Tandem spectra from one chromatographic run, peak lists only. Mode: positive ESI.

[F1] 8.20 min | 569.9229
|| Mass || relative abundance [%] ||
|| 368.351 || 100 ||
|| 369.355 || 50 ||
|| 505.330 || 17 ||
|| 389.251 || 14 ||
|| 447.302 || 13 ||
|| 311.288 || 9 ||
|| 331.206 || 7 ||
|| 328.318 || 7 ||
|| 563.383 || 6 ||
|| 445.275 || 6 ||
|| 394.380 || 6 ||
|| 567.326 || 6 ||
|| 567.378 || 5 ||
|| 313.205 || 5 ||

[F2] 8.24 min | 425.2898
|| Mass || relative abundance [%] ||
|| 425.286 || 100 ||
|| 423.308 || 18 ||
|| 344.092 || 14 ||
|| 234.019 || 13 ||
|| 255.169 || 13 ||
|| 405.307 || 13 ||
|| 195.112 || 12 ||
|| 246.996 || 11 ||
|| 179.111 || 9 ||
|| 182.164 || 9 ||
|| 237.161 || 8 ||
|| 239.146 || 7 ||
|| 218.046 || 6 ||
|| 173.098 || 6 ||

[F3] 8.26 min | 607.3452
|| Mass || relative abundance [%] ||
|| 607.343 || 100 ||
|| 397.186 || 6 ||
|| 548.350 || 4 ||
|| 605.394 || 4 ||
|| 244.173 || 4 ||
|| 379.166 || 3 ||
|| 604.876 || 3 ||
|| 437.971 || 3 ||
|| 604.379 || 3 ||
|| 440.314 || 3 ||
|| 259.236 || 3 ||
|| 386.281 || 3 ||
|| 273.021 || 3 ||
|| 291.108 || 3 ||

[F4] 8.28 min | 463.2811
|| Mass || relative abundance [%] ||
|| 463.278 || 100 ||
|| 355.221 || 33 ||
|| 447.289 || 8 ||
|| 373.232 || 7 ||
|| 429.279 || 6 ||
|| 356.231 || 6 ||
|| 167.082 || 3 ||
|| 235.169 || 3 ||
|| 368.288 || 3 ||
|| 401.333 || 3 ||
|| 277.117 || 3 ||
|| 284.130 || 3 ||
|| 384.954 || 3 ||
|| 295.209 || 3 ||

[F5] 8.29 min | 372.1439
|| Mass || relative abundance [%] ||
|| 316.083 || 100 ||
|| 372.143 || 62 ||
|| 260.019 || 24 ||
|| 317.084 || 7 ||
|| 318.075 || 7 ||
|| 262.014 || 6 ||
|| 184.175 || 6 ||
|| 185.013 || 5 ||
|| 370.317 || 5 ||
|| 239.218 || 5 ||
|| 311.301 || 5 ||
|| 268.215 || 4 ||
|| 314.156 || 4 ||

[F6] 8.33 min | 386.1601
|| Mass || relative abundance [%] ||
|| 260.018 || 100 ||
|| 386.158 || 77 ||
|| 260.202 || 22 ||
|| 262.015 || 20 ||
|| 167.993 || 17 ||
|| 224.207 || 14 ||
|| 187.152 || 13 ||
|| 384.330 || 12 ||
|| 197.171 || 11 ||
|| 261.020 || 8 ||
|| 183.098 || 8 ||
|| 241.206 || 8 ||
|| 383.331 || 8 ||
|| 303.250 || 8 ||

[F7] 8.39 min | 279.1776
|| Mass || relative abundance [%] ||
|| 182.092 || 100 ||
|| 277.163 || 76 ||
|| 263.901 || 53 ||

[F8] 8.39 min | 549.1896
|| Mass || relative abundance [%] ||
|| 395.054 || 100 ||
|| 377.041 || 56 ||
|| 228.070 || 55 ||
|| 184.040 || 26 ||
|| 397.046 || 17 ||
|| 397.069 || 15 ||
|| 420.235 || 14 ||
|| 229.078 || 13 ||
|| 396.051 || 11 ||
|| 195.119 || 11 ||
|| 502.163 || 11 ||
|| 546.346 || 11 ||
|| 334.152 || 10 ||
|| 288.893 || 9 ||

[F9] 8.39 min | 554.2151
|| Mass || relative abundance [%] ||
|| 191.143 || 100 ||
|| 554.213 || 56 ||
|| 192.145 || 38 ||
|| 387.231 || 34 ||
|| 379.044 || 23 ||
|| 451.157 || 22 ||
|| 175.118 || 20 ||
|| 237.128 || 20 ||
|| 198.026 || 17 ||
|| 404.116 || 15 ||
|| 300.055 || 13 ||
|| 378.056 || 13 ||
|| 364.090 || 13 ||
|| 380.060 || 13 ||

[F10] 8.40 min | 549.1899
|| Mass || relative abundance [%] ||
|| 395.051 || 100 ||
|| 228.068 || 91 ||
|| 377.048 || 39 ||
|| 184.046 || 33 ||
|| 229.073 || 19 ||
|| 224.023 || 18 ||
|| 168.001 || 17 ||
|| 397.055 || 15 ||
|| 378.059 || 14 ||
|| 173.031 || 12 ||
|| 216.126 || 12 ||
|| 385.210 || 10 ||
|| 172.042 || 10 ||
|| 199.028 || 10 ||

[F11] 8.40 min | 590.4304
|| Mass || relative abundance [%] ||
|| 298.163 || 100 ||
|| 530.342 || 83 ||
|| 233.173 || 80 ||
|| 531.342 || 57 ||
|| 238.145 || 48 ||
|| 209.163 || 46 ||
|| 588.358 || 45 ||
|| 533.325 || 42 ||
|| 463.263 || 42 ||
|| 575.458 || 41 ||
|| 291.213 || 41 ||
|| 217.123 || 40 ||
|| 383.293 || 40 ||
|| 587.410 || 40 ||

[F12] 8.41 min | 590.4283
|| Mass || relative abundance [%] ||
|| 587.403 || 100 ||
|| 530.345 || 38 ||
|| 588.404 || 24 ||
|| 234.141 || 23 ||
|| 280.151 || 23 ||
|| 588.351 || 20 ||
|| 587.475 || 18 ||
|| 226.142 || 17 ||
|| 531.345 || 17 ||
|| 209.050 || 16 ||
|| 573.259 || 15 ||
|| 371.263 || 14 ||
|| 284.088 || 14 ||
|| 464.285 || 14 ||

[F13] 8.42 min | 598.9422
|| Mass || relative abundance [%] ||
|| 447.293 || 100 ||
|| 505.336 || 68 ||
|| 389.250 || 53 ||
|| 563.380 || 32 ||
|| 585.365 || 26 ||
|| 390.247 || 24 ||
|| 413.222 || 23 ||
|| 487.326 || 23 ||
|| 557.977 || 22 ||
|| 246.214 || 16 ||
|| 273.205 || 16 ||
|| 329.185 || 15 ||
|| 526.342 || 15 ||
|| 246.160 || 15 ||

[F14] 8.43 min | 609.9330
|| Mass || relative abundance [%] ||
|| 607.346 || 100 ||
|| 447.289 || 86 ||
|| 389.249 || 50 ||
|| 608.350 || 41 ||
|| 505.325 || 40 ||
|| 448.293 || 35 ||
|| 331.214 || 34 ||
|| 563.369 || 26 ||
|| 505.354 || 25 ||
|| 313.193 || 22 ||
|| 426.315 || 19 ||
|| 466.283 || 18 ||
|| 425.323 || 18 ||
|| 255.154 || 18 ||

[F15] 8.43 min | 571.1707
|| Mass || relative abundance [%] ||
|| 571.173 || 100 ||
|| 399.027 || 56 ||
|| 404.185 || 49 ||
|| 569.535 || 34 ||
|| 377.041 || 28 ||
|| 400.029 || 14 ||
|| 405.196 || 10 ||
|| 244.010 || 9 ||
|| 569.314 || 7 ||
|| 436.152 || 7 ||
|| 337.198 || 7 ||
|| 232.035 || 7 ||
|| 217.127 || 7 ||
|| 240.146 || 6 ||

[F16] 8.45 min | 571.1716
|| Mass || relative abundance [%] ||
|| 571.172 || 100 ||
|| 404.187 || 38 ||
|| 399.030 || 27 ||
|| 569.529 || 26 ||
|| 377.044 || 14 ||
|| 405.186 || 9 ||
|| 331.215 || 8 ||
|| 378.047 || 7 ||
|| 400.024 || 6 ||
|| 244.009 || 5 ||
|| 317.250 || 5 ||
|| 206.008 || 4 ||
|| 378.153 || 4 ||
|| 333.246 || 4 ||

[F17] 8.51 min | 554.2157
|| Mass || relative abundance [%] ||
|| 239.142 || 100 ||
|| 355.068 || 29 ||
|| 299.062 || 25 ||
|| 225.043 || 23 ||
|| 554.213 || 19 ||
|| 285.008 || 18 ||
|| 223.063 || 17 ||
|| 240.145 || 14 ||
|| 498.153 || 10 ||
|| 300.061 || 10 ||
|| 356.111 || 9 ||
|| 225.088 || 7 ||
|| 281.050 || 6 ||
|| 301.068 || 6 ||

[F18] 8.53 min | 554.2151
|| Mass || relative abundance [%] ||
|| 239.145 || 100 ||
|| 223.059 || 41 ||
|| 355.072 || 35 ||
|| 225.042 || 35 ||
|| 299.063 || 30 ||
|| 356.065 || 30 ||
|| 240.148 || 24 ||
|| 226.040 || 24 ||
|| 554.213 || 23 ||
|| 285.015 || 21 ||
|| 300.056 || 20 ||
|| 224.065 || 15 ||
|| 207.030 || 13 ||
|| 301.058 || 12 ||

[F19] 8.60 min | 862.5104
|| Mass || relative abundance [%] ||
|| 804.551 || 100 ||
|| 745.480 || 56 ||
|| 621.485 || 35 ||
|| 805.560 || 31 ||
|| 622.486 || 29 ||
|| 746.484 || 15 ||
|| 262.051 || 11 ||
|| 747.493 || 10 ||
|| 599.501 || 9 ||
|| 806.556 || 8 ||
|| 421.248 || 6 ||
|| 860.474 || 5 ||
|| 860.531 || 5 ||
|| 263.245 || 5 ||

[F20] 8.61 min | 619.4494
|| Mass || relative abundance [%] ||
|| 355.195 || 100 ||
|| 251.184 || 58 ||
|| 194.211 || 42 ||
|| 562.381 || 42 ||
|| 473.259 || 41 ||
|| 294.159 || 40 ||
|| 199.150 || 40 ||
|| 287.008 || 39 ||
|| 535.284 || 37 ||
|| 184.141 || 37 ||
|| 266.146 || 37 ||
|| 617.399 || 35 ||
|| 481.281 || 35 ||
|| 413.217 || 34 ||

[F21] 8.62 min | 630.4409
|| Mass || relative abundance [%] ||
|| 505.334 || 100 ||
|| 447.296 || 75 ||
|| 563.387 || 51 ||
|| 291.213 || 48 ||
|| 389.248 || 36 ||
|| 371.241 || 25 ||
|| 619.436 || 23 ||
|| 609.835 || 23 ||
|| 234.176 || 22 ||
|| 329.187 || 21 ||
|| 448.294 || 20 ||
|| 353.232 || 20 ||
|| 546.385 || 19 ||
|| 221.081 || 19 ||

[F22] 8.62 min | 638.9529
|| Mass || relative abundance [%] ||
|| 447.294 || 100 ||
|| 505.335 || 70 ||
|| 233.176 || 42 ||
|| 577.391 || 40 ||
|| 313.198 || 39 ||
|| 448.301 || 37 ||
|| 425.325 || 37 ||
|| 581.225 || 31 ||
|| 389.354 || 29 ||
|| 241.767 || 25 ||
|| 389.245 || 24 ||
|| 622.453 || 24 ||
|| 537.257 || 23 ||
|| 365.120 || 23 ||

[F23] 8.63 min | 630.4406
|| Mass || relative abundance [%] ||
|| 447.287 || 100 ||
|| 621.432 || 84 ||
|| 505.330 || 84 ||
|| 389.249 || 84 ||
|| 563.370 || 81 ||
|| 503.315 || 63 ||
|| 331.204 || 59 ||
|| 390.250 || 53 ||
|| 564.386 || 48 ||
|| 506.340 || 45 ||
|| 231.988 || 36 ||
|| 545.361 || 32 ||
|| 445.275 || 31 ||
|| 184.072 || 29 ||

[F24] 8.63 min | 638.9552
|| Mass || relative abundance [%] ||
|| 505.333 || 100 ||
|| 389.252 || 82 ||
|| 447.291 || 77 ||
|| 619.392 || 46 ||
|| 621.416 || 45 ||
|| 563.360 || 43 ||
|| 390.258 || 38 ||
|| 331.209 || 33 ||
|| 215.162 || 32 ||
|| 297.277 || 28 ||
|| 391.258 || 24 ||
|| 253.156 || 23 ||
|| 637.377 || 23 ||
|| 503.313 || 22 ||

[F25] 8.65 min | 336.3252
|| Mass || relative abundance [%] ||
|| 336.323 || 100 ||
|| 254.247 || 38 ||
|| 219.212 || 18 ||
|| 212.236 || 12 ||
|| 256.262 || 12 ||
|| 255.256 || 10 ||
|| 237.221 || 9 ||
|| 213.238 || 7 ||
|| 238.222 || 5 ||
|| 239.220 || 5 ||
|| 178.172 || 5 ||
|| 274.182 || 4 ||
|| 266.246 || 4 ||
|| 301.211 || 4 ||

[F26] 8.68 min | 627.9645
|| Mass || relative abundance [%] ||
|| 447.293 || 100 ||
|| 389.247 || 92 ||
|| 505.338 || 87 ||
|| 233.170 || 58 ||
|| 563.375 || 41 ||
|| 622.415 || 38 ||
|| 503.320 || 38 ||
|| 564.371 || 36 ||
|| 371.238 || 27 ||
|| 367.287 || 27 ||
|| 331.213 || 25 ||
|| 603.400 || 20 ||
|| 291.215 || 19 ||
|| 506.342 || 19 ||

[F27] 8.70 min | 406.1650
|| Mass || relative abundance [%] ||
|| 239.181 || 100 ||
|| 167.992 || 43 ||
|| 183.115 || 27 ||
|| 237.122 || 15 ||
|| 372.206 || 14 ||
|| 237.021 || 13 ||
|| 174.051 || 13 ||
|| 240.180 || 12 ||
|| 224.158 || 10 ||
|| 392.289 || 10 ||
|| 173.040 || 9 ||
|| 210.134 || 9 ||
|| 243.178 || 9 ||
|| 225.171 || 7 ||

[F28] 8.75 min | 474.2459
|| Mass || relative abundance [%] ||
|| 418.185 || 100 ||
|| 474.247 || 99 ||
|| 191.144 || 96 ||
|| 419.184 || 59 ||
|| 315.226 || 31 ||
|| 225.128 || 24 ||
|| 316.236 || 13 ||
|| 227.155 || 13 ||
|| 268.085 || 12 ||
|| 324.138 || 12 ||
|| 191.111 || 11 ||
|| 420.198 || 9 ||
|| 269.160 || 8 ||
|| 205.120 || 8 ||

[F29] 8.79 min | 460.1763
|| Mass || relative abundance [%] ||
|| 237.128 || 100 ||
|| 356.114 || 45 ||
|| 209.132 || 36 ||
|| 293.192 || 33 ||
|| 238.129 || 26 ||
|| 222.102 || 15 ||
|| 460.172 || 12 ||
|| 357.114 || 10 ||
|| 210.135 || 9 ||
|| 223.110 || 9 ||
|| 215.141 || 7 ||
|| 279.175 || 7 ||
|| 225.935 || 6 ||
|| 294.198 || 6 ||

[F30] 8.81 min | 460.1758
|| Mass || relative abundance [%] ||
|| 237.127 || 100 ||
|| 293.189 || 34 ||
|| 356.114 || 29 ||
|| 222.105 || 19 ||
|| 209.134 || 16 ||
|| 238.133 || 15 ||
|| 279.175 || 9 ||
|| 357.116 || 9 ||
|| 404.111 || 7 ||
|| 405.117 || 4 ||

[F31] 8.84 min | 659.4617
|| Mass || relative abundance [%] ||
|| 657.386 || 100 ||
|| 447.296 || 62 ||
|| 239.138 || 43 ||
|| 563.374 || 37 ||
|| 505.336 || 33 ||
|| 389.248 || 30 ||
|| 331.205 || 27 ||
|| 621.405 || 25 ||
|| 506.336 || 18 ||
|| 255.154 || 16 ||
|| 245.177 || 15 ||
|| 173.091 || 12 ||
|| 448.289 || 11 ||
|| 622.430 || 11 ||

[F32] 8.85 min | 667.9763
|| Mass || relative abundance [%] ||
|| 447.294 || 100 ||
|| 563.374 || 91 ||
|| 389.251 || 74 ||
|| 505.333 || 70 ||
|| 233.171 || 60 ||
|| 331.208 || 55 ||
|| 448.287 || 55 ||
|| 506.339 || 47 ||
|| 291.215 || 43 ||
|| 483.350 || 39 ||
|| 503.322 || 38 ||
|| 621.411 || 37 ||
|| 215.166 || 33 ||
|| 191.141 || 31 ||

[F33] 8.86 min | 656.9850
|| Mass || relative abundance [%] ||
|| 447.291 || 100 ||
|| 389.249 || 66 ||
|| 505.331 || 48 ||
|| 563.372 || 47 ||
|| 621.418 || 35 ||
|| 506.349 || 31 ||
|| 503.317 || 30 ||
|| 331.208 || 29 ||
|| 448.297 || 29 ||
|| 255.157 || 27 ||
|| 390.250 || 27 ||
|| 263.183 || 25 ||
|| 637.306 || 25 ||
|| 233.172 || 22 ||

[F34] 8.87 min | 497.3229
|| Mass || relative abundance [%] ||
|| 497.325 || 100 ||
|| 357.241 || 43 ||
|| 495.310 || 9 ||
|| 355.223 || 8 ||
|| 189.160 || 6 ||
|| 485.355 || 4 ||
|| 397.385 || 4 ||
|| 465.296 || 4 ||
|| 283.271 || 4 ||
|| 329.263 || 4 ||
|| 295.153 || 4 ||
|| 358.237 || 4 ||
|| 495.357 || 3 ||
|| 369.147 || 3 ||

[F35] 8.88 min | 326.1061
|| Mass || relative abundance [%] ||
|| 199.967 || 100 ||
|| 242.247 || 55 ||
|| 243.252 || 20 ||
|| 201.961 || 17 ||
|| 241.195 || 11 ||
|| 165.979 || 6 ||
|| 324.321 || 5 ||
|| 166.980 || 5 ||

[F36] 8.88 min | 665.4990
|| Mass || relative abundance [%] ||
|| 505.332 || 100 ||
|| 447.292 || 88 ||
|| 389.249 || 66 ||
|| 621.420 || 64 ||
|| 563.376 || 46 ||
|| 662.425 || 43 ||
|| 425.309 || 37 ||
|| 233.173 || 33 ||
|| 231.165 || 31 ||
|| 371.236 || 29 ||
|| 564.381 || 28 ||
|| 506.338 || 27 ||
|| 448.294 || 26 ||
|| 255.164 || 26 ||

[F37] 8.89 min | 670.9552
|| Mass || relative abundance [%] ||
|| 670.959 || 100 ||
|| 389.247 || 11 ||
|| 447.289 || 9 ||
|| 621.416 || 9 ||
|| 575.499 || 8 ||
|| 506.331 || 7 ||
|| 505.346 || 7 ||
|| 563.375 || 6 ||
|| 313.197 || 6 ||
|| 576.504 || 5 ||
|| 564.377 || 4 ||
|| 331.203 || 4 ||
|| 622.416 || 4 ||
|| 255.152 || 4 ||

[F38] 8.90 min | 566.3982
|| Mass || relative abundance [%] ||
|| 191.143 || 100 ||
|| 399.272 || 43 ||
|| 239.140 || 34 ||
|| 351.268 || 17 ||
|| 352.267 || 16 ||
|| 343.206 || 13 ||
|| 192.145 || 12 ||
|| 187.112 || 12 ||
|| 391.090 || 11 ||
|| 240.252 || 11 ||
|| 401.251 || 10 ||
|| 400.300 || 10 ||
|| 291.160 || 9 ||
|| 346.199 || 9 ||

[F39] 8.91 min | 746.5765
|| Mass || relative abundance [%] ||
|| 294.276 || 100 ||
|| 603.533 || 99 ||
|| 184.073 || 94 ||
|| 602.525 || 64 ||
|| 605.550 || 61 ||
|| 567.522 || 43 ||
|| 604.534 || 42 ||
|| 276.270 || 34 ||
|| 601.520 || 33 ||
|| 239.146 || 32 ||
|| 282.286 || 30 ||
|| 530.492 || 28 ||
|| 566.516 || 27 ||
|| 548.499 || 24 ||

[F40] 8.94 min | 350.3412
|| Mass || relative abundance [%] ||
|| 350.339 || 100 ||
|| 233.225 || 31 ||
|| 268.261 || 21 ||
|| 251.235 || 13 ||
|| 262.188 || 11 ||
|| 292.273 || 9 ||
|| 250.248 || 9 ||
|| 209.228 || 8 ||
|| 252.241 || 8 ||
|| 233.249 || 7 ||
|| 184.165 || 7 ||
|| 238.060 || 7 ||
|| 280.267 || 6 ||
|| 196.180 || 6 ||

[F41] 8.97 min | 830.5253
|| Mass || relative abundance [%] ||
|| 813.499 || 100 ||
|| 575.498 || 59 ||
|| 641.345 || 55 ||
|| 814.521 || 47 ||
|| 576.507 || 43 ||
|| 642.349 || 29 ||
|| 457.296 || 19 ||
|| 659.356 || 16 ||
|| 660.377 || 14 ||
|| 643.367 || 13 ||
|| 239.178 || 13 ||
|| 661.383 || 13 ||
|| 208.133 || 12 ||
|| 247.145 || 12 ||

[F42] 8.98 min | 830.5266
|| Mass || relative abundance [%] ||
|| 813.501 || 100 ||
|| 575.500 || 83 ||
|| 641.350 || 82 ||
|| 814.498 || 60 ||
|| 815.504 || 33 ||
|| 659.360 || 28 ||
|| 577.514 || 25 ||
|| 642.355 || 23 ||
|| 413.216 || 20 ||
|| 576.513 || 15 ||
|| 598.505 || 15 ||
|| 600.512 || 15 ||
|| 636.494 || 14 ||
|| 229.144 || 13 ||

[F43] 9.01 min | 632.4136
|| Mass || relative abundance [%] ||
|| 632.410 || 100 ||
|| 572.385 || 38 ||
|| 211.096 || 30 ||
|| 630.394 || 25 ||
|| 293.174 || 21 ||
|| 630.434 || 19 ||
|| 415.918 || 17 ||
|| 460.282 || 16 ||
|| 516.313 || 16 ||
|| 244.188 || 14 ||
|| 461.291 || 14 ||
|| 616.475 || 14 ||
|| 208.212 || 14 ||
|| 193.090 || 13 ||

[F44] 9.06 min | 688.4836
|| Mass || relative abundance [%] ||
|| 389.251 || 100 ||
|| 505.346 || 94 ||
|| 447.293 || 90 ||
|| 533.344 || 89 ||
|| 575.495 || 59 ||
|| 233.172 || 50 ||
|| 563.382 || 45 ||
|| 331.208 || 37 ||
|| 677.465 || 37 ||
|| 621.409 || 34 ||
|| 448.299 || 34 ||
|| 313.198 || 33 ||
|| 192.140 || 32 ||
|| 184.074 || 27 ||

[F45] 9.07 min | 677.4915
|| Mass || relative abundance [%] ||
|| 675.452 || 100 ||
|| 674.445 || 93 ||
|| 233.166 || 40 ||
|| 263.236 || 40 ||
|| 205.108 || 35 ||
|| 367.317 || 31 ||
|| 321.298 || 30 ||
|| 576.503 || 29 ||
|| 184.070 || 28 ||
|| 534.520 || 27 ||
|| 291.215 || 26 ||
|| 229.121 || 26 ||
|| 367.262 || 26 ||
|| 309.220 || 26 ||

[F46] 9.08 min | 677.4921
|| Mass || relative abundance [%] ||
|| 338.342 || 100 ||
|| 675.475 || 59 ||
|| 675.411 || 36 ||
|| 339.348 || 31 ||
|| 674.498 || 30 ||
|| 365.235 || 21 ||
|| 577.515 || 21 ||
|| 291.217 || 20 ||
|| 203.143 || 13 ||
|| 576.513 || 13 ||
|| 175.143 || 13 ||
|| 264.239 || 12 ||
|| 575.510 || 12 ||
|| 181.931 || 11 ||

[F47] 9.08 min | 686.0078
|| Mass || relative abundance [%] ||
|| 447.294 || 100 ||
|| 389.247 || 66 ||
|| 563.376 || 59 ||
|| 233.174 || 57 ||
|| 505.331 || 53 ||
|| 483.362 || 43 ||
|| 448.292 || 36 ||
|| 684.442 || 33 ||
|| 477.283 || 33 ||
|| 621.416 || 32 ||
|| 415.230 || 30 ||
|| 425.311 || 28 ||
|| 227.129 || 28 ||
|| 622.416 || 28 ||

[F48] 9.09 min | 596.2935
|| Mass || relative abundance [%] ||
|| 596.289 || 100 ||
|| 594.261 || 13 ||
|| 581.337 || 12 ||
|| 594.392 || 12 ||
|| 319.102 || 9 ||
|| 251.041 || 8 ||
|| 428.267 || 8 ||
|| 311.116 || 8 ||
|| 313.285 || 8 ||
|| 539.182 || 7 ||
|| 267.998 || 7 ||
|| 489.211 || 7 ||
|| 256.084 || 7 ||
|| 364.098 || 7 ||

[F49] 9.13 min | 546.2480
|| Mass || relative abundance [%] ||
|| 231.174 || 100 ||
|| 546.250 || 34 ||
|| 490.187 || 19 ||
|| 232.176 || 15 ||
|| 396.144 || 14 ||
|| 323.198 || 8 ||
|| 175.112 || 8 ||
|| 293.170 || 6 ||
|| 267.140 || 5 ||
|| 191.144 || 5 ||
|| 281.153 || 5 ||
|| 533.335 || 4 ||

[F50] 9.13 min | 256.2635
|| Mass || relative abundance [%] ||
|| 256.266 || 100 ||
|| 213.162 || 14 ||
|| 213.109 || 12 ||
|| 249.459 || 5 ||

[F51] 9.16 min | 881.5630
|| Mass || relative abundance [%] ||
|| 295.171 || 100 ||
|| 277.162 || 23 ||
|| 296.178 || 19 ||
|| 297.175 || 6 ||
|| 278.164 || 4 ||

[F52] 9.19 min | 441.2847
|| Mass || relative abundance [%] ||
|| 277.162 || 100 ||
|| 295.172 || 56 ||
|| 179.056 || 22 ||
|| 296.172 || 19 ||
|| 279.160 || 18 ||
|| 165.036 || 18 ||
|| 278.164 || 14 ||
|| 273.215 || 12 ||
|| 229.160 || 10 ||
|| 167.054 || 9 ||
|| 261.200 || 7 ||
|| 394.245 || 7 ||
|| 439.360 || 7 ||
|| 329.119 || 7 ||

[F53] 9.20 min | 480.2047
|| Mass || relative abundance [%] ||
|| 295.208 || 100 ||
|| 313.219 || 36 ||
|| 296.209 || 35 ||
|| 199.965 || 32 ||
|| 367.228 || 21 ||
|| 179.092 || 18 ||
|| 238.175 || 18 ||
|| 227.044 || 18 ||
|| 233.191 || 18 ||
|| 167.994 || 17 ||
|| 191.056 || 17 ||
|| 477.209 || 17 ||
|| 245.922 || 16 ||
|| 253.196 || 16 ||

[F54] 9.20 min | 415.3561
|| Mass || relative abundance [%] ||
|| 415.352 || 100 ||
|| 397.346 || 42 ||
|| 379.337 || 38 ||
|| 213.161 || 17 ||
|| 398.347 || 17 ||
|| 323.299 || 14 ||
|| 175.112 || 12 ||
|| 219.206 || 10 ||
|| 258.210 || 10 ||
|| 271.246 || 10 ||
|| 271.204 || 10 ||
|| 175.133 || 8 ||
|| 229.158 || 8 ||
|| 199.154 || 8 ||

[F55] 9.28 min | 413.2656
|| Mass || relative abundance [%] ||
|| 301.139 || 100 ||
|| 413.269 || 59 ||
|| 189.014 || 27 ||
|| 302.141 || 14 ||
|| 231.209 || 12 ||
|| 213.162 || 11 ||
|| 198.038 || 11 ||
|| 191.141 || 11 ||
|| 222.190 || 10 ||
|| 189.123 || 10 ||
|| 255.211 || 10 ||
|| 254.198 || 9 ||
|| 395.355 || 9 ||
|| 225.126 || 9 ||

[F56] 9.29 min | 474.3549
|| Mass || relative abundance [%] ||
|| 474.352 || 100 ||
|| 362.231 || 59 ||
|| 363.234 || 47 ||
|| 306.044 || 13 ||
|| 205.117 || 12 ||
|| 456.314 || 11 ||
|| 407.289 || 11 ||
|| 226.050 || 10 ||
|| 250.123 || 10 ||
|| 267.186 || 10 ||
|| 364.222 || 9 ||
|| 250.106 || 9 ||
|| 431.274 || 9 ||
|| 459.406 || 8 ||

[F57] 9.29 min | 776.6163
|| Mass || relative abundance [%] ||
|| 413.266 || 100 ||
|| 414.267 || 31 ||
|| 184.073 || 14 ||
|| 301.143 || 11 ||
|| 575.506 || 10 ||
|| 386.338 || 8 ||
|| 415.275 || 4 ||

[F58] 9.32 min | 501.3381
|| Mass || relative abundance [%] ||
|| 501.338 || 100 ||
|| 191.142 || 83 ||
|| 371.202 || 61 ||
|| 251.047 || 42 ||
|| 175.112 || 35 ||
|| 445.273 || 31 ||
|| 372.205 || 13 ||
|| 351.239 || 12 ||
|| 483.321 || 10 ||
|| 222.101 || 10 ||
|| 259.075 || 9 ||
|| 281.148 || 9 ||
|| 315.142 || 9 ||
|| 446.276 || 8 ||

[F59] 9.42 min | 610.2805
|| Mass || relative abundance [%] ||
|| 295.206 || 100 ||
|| 296.209 || 21 ||
|| 610.279 || 14 ||
|| 217.157 || 10 ||
|| 356.113 || 9 ||
|| 554.216 || 5 ||
|| 443.293 || 5 ||
|| 281.152 || 5 ||

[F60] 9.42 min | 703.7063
|| Mass || relative abundance [%] ||
|| 352.356 || 100 ||
|| 270.277 || 25 ||
|| 353.362 || 19 ||
|| 354.359 || 6 ||
|| 701.447 || 6 ||
|| 561.485 || 5 ||
|| 563.500 || 5 ||

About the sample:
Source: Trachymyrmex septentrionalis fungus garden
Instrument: maXis
Method: C18 reversed phase, ESI, maXis Q-TOF
Extract: dichloromethane/methanol
Material: fungus garden
Study: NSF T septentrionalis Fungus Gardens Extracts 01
